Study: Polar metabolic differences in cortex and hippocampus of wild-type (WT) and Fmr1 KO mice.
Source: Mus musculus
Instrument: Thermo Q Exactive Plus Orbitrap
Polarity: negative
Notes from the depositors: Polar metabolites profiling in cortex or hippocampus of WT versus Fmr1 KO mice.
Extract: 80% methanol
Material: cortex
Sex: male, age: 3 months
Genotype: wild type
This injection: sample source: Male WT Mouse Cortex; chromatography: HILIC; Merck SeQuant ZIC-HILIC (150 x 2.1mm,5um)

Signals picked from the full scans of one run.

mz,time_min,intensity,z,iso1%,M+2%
120.019,14.84,4.7e4,-,-,-
165.077,14.84,4.6e4,-,-,-
191.057,14.84,4.4e4,-,-,-
188.057,14.84,4.3e4,-,-,-
151.050,14.84,4.3e4,-,-,-
140.045,14.84,4.1e4,-,-,-
98.035,14.84,4.0e4,-,-,-
135.055,14.84,4.0e4,-,-,-
205.072,14.84,3.9e4,-,-,-
134.071,14.84,3.9e4,-,-,-
199.062,14.84,3.7e4,-,-,-
225.089,14.84,3.7e4,-,-,-
135.030,14.84,3.6e4,-,-,-
88.039,14.86,2.9e5,-,-,-
143.107,14.86,2.7e5,-,-,-
123.044,14.86,1.6e5,-,-,-
96.968,14.91,2.9e5,-,-,-
121.028,14.91,2.9e5,1,9,-
166.053,14.93,3.4e5,-,-,-
78.958,14.96,3.0e5,-,-,-
129.091,14.96,2.2e5,-,-,-
112.050,14.98,3.3e5,-,-,-
132.056,14.98,2.7e5,-,-,-
83.024,14.98,2.5e5,-,-,-
131.035,14.98,1.4e5,-,-,-
152.046,14.98,3.8e4,-,-,-
174.066,14.98,3.8e4,-,-,-
121.028,15.01,2.7e5,-,-,-
94.992,15.01,1.9e5,-,-,-
143.107,15.06,2.6e5,-,-,-
129.091,15.08,2.1e5,-,-,-
125.899,15.15,3.7e4,-,-,-
143.107,15.18,2.6e5,-,-,-
134.046,15.23,1.1e5,-,-,-
112.050,15.25,2.9e5,-,-,-
143.107,15.25,2.7e5,-,-,-
94.992,15.30,2.1e5,-,-,-
109.039,15.32,3.1e5,-,-,-
131.035,15.32,1.4e5,-,-,-
202.073,15.32,5.7e4,-,-,-
130.086,15.35,1.5e5,-,-,-
166.053,15.37,3.6e5,-,-,-
78.958,15.37,2.6e5,-,-,-
96.968,15.40,2.6e5,-,-,-
131.035,15.42,1.0e5,-,-,-
131.035,15.49,1.0e5,-,-,-
133.013,15.52,7.9e4,-,-,-
94.992,15.54,2.3e5,-,-,-
132.056,15.57,3.5e5,-,-,-
145.051,15.57,3.5e5,-,-,-
136.051,15.57,2.4e5,-,-,-
107.024,15.57,1.3e5,-,-,-
124.050,15.57,1.2e5,-,-,-
95.024,15.57,1.1e5,-,-,-
202.073,15.57,9.0e4,-,-,-
173.046,15.57,8.1e4,-,-,-
201.077,15.57,6.6e4,-,-,-
152.046,15.57,6.2e4,-,-,-
164.046,15.57,6.0e4,-,-,-
216.089,15.57,5.9e4,-,-,-
116.024,15.57,5.7e4,-,-,-
166.061,15.57,5.6e4,-,-,-
135.055,15.57,5.6e4,-,-,-
150.030,15.57,5.6e4,-,-,-
174.066,15.57,4.9e4,-,-,-
184.062,15.57,4.7e4,-,-,-
120.019,15.57,4.7e4,-,-,-
123.019,15.57,4.4e4,-,-,-
138.066,15.57,4.4e4,-,-,-
158.046,15.57,4.3e4,-,-,-
190.073,15.57,4.3e4,-,-,-
108.055,15.57,4.3e4,-,-,-
178.061,15.57,4.2e4,-,-,-
205.072,15.57,4.2e4,-,-,-
174.078,15.57,4.1e4,-,-,-
151.050,15.57,4.0e4,-,-,-
134.071,15.57,3.8e4,-,-,-
193.072,15.57,3.7e4,-,-,-
140.045,15.57,3.7e4,-,-,-
156.056,15.57,3.7e4,-,-,-
183.067,15.64,3.6e4,-,-,-
122.035,15.71,3.2e5,-,-,-
149.046,15.71,1.2e5,-,-,-
188.057,15.71,4.7e4,-,-,-
138.030,15.71,4.6e4,-,-,-
174.066,15.71,4.5e4,-,-,-
120.019,15.71,4.3e4,-,-,-
135.029,15.71,4.2e4,-,-,-
225.089,15.71,4.0e4,-,-,-
161.082,15.71,3.8e4,-,-,-
176.046,15.71,3.7e4,-,-,-
94.992,15.74,2.3e5,-,-,-
107.933,15.74,3.8e4,-,-,-
132.867,15.76,4.8e4,-,-,-
88.039,15.79,1.9e5,-,-,-
125.899,15.83,4.5e4,-,-,-
143.107,15.86,2.6e5,-,-,-
129.091,15.88,2.0e5,-,-,-
94.992,15.93,2.4e5,-,-,-
131.035,15.93,1.5e5,-,-,-
